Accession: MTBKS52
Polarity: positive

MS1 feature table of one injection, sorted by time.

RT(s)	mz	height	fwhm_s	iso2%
608	111.984	1.5e1	3	-
608	376.302	1.3e1	4	-
608	140.995	1.2e1	8	-
609	335.259	5.0e1	9	-
609	498.320	4.0e1	6	-
609	135.119	3.4e1	18	-
609	111.519	2.0e1	3	-
609	678.364	2.0e1	5	-
609	569.235	1.1e1	4	-
609	360.316	5.3e1	7	-
609	677.378	5.1e1	14	-
609	366.148	4.5e1	11	-
609	732.295	2.2e1	6	-
609	366.655	1.7e1	3	-
609	446.250	1.0e1	5	-
610	705.317	3.6e1	7	-
610	575.275	1.3e1	7	-
610	149.136	1.1e1	4	-
610	568.233	1.0e1	4	-
611	515.324	2.7e1	11	-
611	571.242	1.3e1	6	-
612	110.018	2.3e1	4	-
612	571.235	1.9e1	7	-
613	100.511	2.2e1	9	-
613	706.335	2.1e1	5	-
613	498.309	3.5e1	4	-
613	151.100	1.8e1	4	-
614	367.645	3.5e1	4	-
614	130.972	2.7e1	4	-
614	155.000	2.1e1	4	-
614	704.817	1.5e1	4	-
614	615.302	1.1e1	8	-
614	569.253	1.6e1	4	-
615	128.956	3.0e1	8	-
615	415.214	2.5e1	8	-
615	111.523	1.7e1	9	-
615	262.233	9.1e0	7	-
616	110.021	3.2e1	5	-
616	139.992	1.8e1	4	-
616	366.652	1.7e1	8	-
616	309.213	1.1e1	7	-
616	112.519	9.1e0	11	-
617	186.961	2.3e1	5	-
617	368.634	1.1e1	3	-
617	114.974	8.1e0	9	-
618	420.332	2.1e1	9	-
618	341.267	1.8e1	3	-
618	381.262	5.5e1	5	-
618	477.280	3.6e1	10	-
618	368.634	1.1e1	3	-
618	369.154	1.1e1	8	-
619	347.305	1.5e1	5	-
619	121.100	8.1e0	6	-
620	376.309	2.3e1	12	-
620	492.275	2.1e1	3	-
620	366.155	3.0e1	5	-
621	700.347	3.5e1	3	-
621	110.019	2.8e1	8	-
621	382.267	1.4e1	4	-
621	117.964	9.1e0	9	-
622	117.956	1.6e1	4	-
622	516.330	1.2e1	4	-
622	360.319	3.2e1	4	-
623	143.957	1.5e1	4	-
623	367.144	5.6e1	5	-
623	241.884	1.7e1	4	-
623	201.010	1.5e1	11	-
623	341.275	1.5e1	4	-
623	113.020	1.4e1	5	-
624	337.236	3.0e1	6	-
624	213.147	1.0e1	3	-
624	287.125	8.1e0	3	-
625	701.328	2.5e1	4	-
625	425.293	2.0e1	5	-
625	191.185	1.8e1	8	-
625	434.343	1.5e1	14	-
625	617.263	1.1e1	3	-
625	661.370	1.0e1	5	-
625	572.246	8.1e0	5	-
625	121.107	8.1e0	4	-
626	705.838	3.7e1	9	-
626	704.827	3.5e1	3	-
626	360.311	2.9e1	4	-
626	678.366	1.9e1	8	-
626	569.230	1.6e1	3	-
626	297.245	1.5e1	5	-
626	705.326	5.3e1	4	-
626	128.955	2.8e1	13	-
626	706.827	2.5e1	4	-
626	243.219	2.3e1	4	-
627	139.985	2.4e1	5	-
627	673.294	1.2e1	4	-
627	111.984	1.0e1	11	-
627	515.319	5.2e1	8	-
627	677.381	3.6e1	5	-
627	102.094	1.2e1	8	-
627	241.891	9.1e0	5	-
628	404.344	5.1e1	8	-
628	367.655	3.3e1	4	-
628	366.651	1.5e1	5	-
628	702.346	1.5e1	5	-
628	668.342	9.1e0	8	-
628	573.226	1.3e1	5	-
628	468.318	1.1e1	4	-
629	704.324	4.8e1	5	-
629	701.353	4.5e1	11	-
629	186.961	2.8e1	4	-
629	159.972	8.1e0	4	-
629	498.313	4.1e1	7	-
629	706.332	3.5e1	8	-
629	696.398	3.4e1	5	-
629	569.238	2.0e1	3	-
629	615.306	9.1e0	4	-
630	368.149	4.3e1	8	-
630	262.231	2.3e1	10	-
630	772.310	9.1e0	4	-
630	668.342	9.1e0	8	-
630	381.264	3.0e1	7	-
630	111.523	2.2e1	14	-
630	285.121	1.2e1	4	-
631	516.321	2.1e1	7	-
631	728.297	1.6e1	4	-
631	101.072	7.3e0	6	-
631	366.146	3.8e1	4	-
631	412.217	8.1e0	4	-
632	390.325	4.3e1	6	-
632	571.242	2.0e1	4	-
632	158.009	8.4e0	5	-
632	781.273	9.1e0	5	-
633	186.965	2.7e1	3	-
633	732.300	2.4e1	5	-
633	100.012	1.1e1	2	-
633	578.286	9.1e0	6	-
633	286.121	1.2e1	5	-
633	169.984	7.4e0	4	-
634	184.994	1.1e1	4	-
634	154.997	2.5e1	6	-
634	492.270	2.5e1	6	-
634	102.090	1.3e1	3	-
635	115.966	1.9e1	5	-
635	140.994	1.7e1	4	-
635	113.018	1.1e1	8	-
636	100.511	2.6e1	29	-
636	309.210	1.2e1	4	-
637	700.357	3.6e1	6	-
637	128.952	2.4e1	5	-
638	140.996	1.4e1	6	-
638	159.969	1.0e1	3	-
638	112.962	7.2e0	5	-
639	515.315	2.3e1	4	-
639	240.100	8.1e0	3	-
639	100.009	7.1e0	3	-
640	154.998	2.0e1	5	-
640	733.305	9.1e0	5	-
640	158.005	8.1e0	5	-
641	201.006	1.4e1	4	-
641	142.992	1.2e1	4	-
641	111.987	1.0e1	4	-
641	617.231	8.1e0	5	-
641	516.307	8.0e0	6	-
642	569.224	9.1e0	8	-
642	412.195	1.0e1	7	-
645	368.154	2.2e1	7	-
645	728.295	8.1e0	5	-
646	261.229	4.6e1	3	-
646	520.271	3.8e1	3	-
646	595.291	2.4e1	4	-
646	111.521	2.2e1	8	-
646	100.508	1.9e1	5	-
646	732.286	1.8e1	6	-
646	140.998	1.6e1	4	-
646	113.018	1.1e1	12	-
646	241.892	1.1e1	4	-
646	158.004	7.5e0	5	-
647	367.153	4.9e1	3	-
647	113.967	4.8e1	73	-
647	102.091	1.3e1	3	-
647	335.266	5.0e1	5	-
647	130.969	2.5e1	8	-
648	617.270	1.0e1	3	-
649	117.962	9.1e0	7	-
650	128.956	3.5e1	12	-
650	101.075	9.7e0	3	-
651	130.973	1.7e1	4	-
652	577.279	2.4e1	6	-
652	100.016	9.8e0	5	-
654	452.256	9.1e0	5	-
654	111.521	2.7e1	7	-
655	278.226	4.1e1	11	-
655	140.963	8.3e0	6	-
655	165.987	1.0e1	4	-
656	111.988	1.6e1	4	-
656	156.987	8.3e0	4	-
657	158.009	1.0e1	3	-
657	334.256	3.5e1	4	-
657	172.000	9.1e0	4	-
657	130.012	8.1e0	5	-
658	577.265	2.2e1	4	-
658	469.231	2.1e1	4	-
659	241.890	1.5e1	3	-
